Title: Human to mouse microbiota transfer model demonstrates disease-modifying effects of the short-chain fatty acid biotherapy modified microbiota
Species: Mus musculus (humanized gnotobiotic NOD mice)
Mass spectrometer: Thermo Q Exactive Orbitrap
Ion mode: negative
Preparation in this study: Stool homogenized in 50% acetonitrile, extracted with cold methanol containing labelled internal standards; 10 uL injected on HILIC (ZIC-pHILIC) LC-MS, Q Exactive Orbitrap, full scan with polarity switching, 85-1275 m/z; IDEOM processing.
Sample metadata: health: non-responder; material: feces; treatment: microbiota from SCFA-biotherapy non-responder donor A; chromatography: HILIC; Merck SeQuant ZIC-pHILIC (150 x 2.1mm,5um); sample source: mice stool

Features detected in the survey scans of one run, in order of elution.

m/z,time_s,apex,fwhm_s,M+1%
263.0575,358,3.3e5,28,-
359.1241,358,3.2e5,31,-
273.0980,358,2.8e5,51,-
335.1252,358,2.4e5,6,-
288.0546,358,2.3e5,10,-
159.1025,358,2.2e5,15,-
229.1082,358,2.1e5,26,-
191.0561,358,2.1e5,13,-
333.0284,358,2.1e5,36,-
260.1137,359,7.9e5,38,-
405.0493,359,6.3e5,15,-
226.9784,359,5.4e5,12,-
231.0511,359,3.2e5,35,-
377.1350,359,2.9e5,7,-
236.0925,359,2.7e5,27,-
231.0874,359,2.6e5,27,-
172.0614,359,2.6e5,8,-
152.0351,359,2.5e5,12,-
340.1389,359,2.2e5,9,-
323.0769,360,2.0e6,89,-
272.0647,360,1.8e6,52,-
259.0824,360,6.0e5,35,-
203.0561,360,5.4e5,35,-
597.1453,360,5.2e5,25,-
323.1399,360,4.5e5,11,-
288.1555,360,3.6e5,35,-
299.0753,360,3.3e5,23,-
255.0664,360,3.3e5,59,-
218.0465,360,3.1e5,10,-
284.0775,360,3.0e5,50,-
321.0979,360,3.0e5,28,-
367.1505,360,2.8e5,28,-
383.0380,360,2.7e5,19,-
280.1184,360,2.5e5,29,-
197.0820,360,2.5e5,19,-
101.0607,361,2.2e6,79,-
215.0485,361,1.6e6,44,13
247.1189,361,1.0e6,36,-
217.1081,361,4.9e5,69,-
343.1025,361,4.1e5,29,-
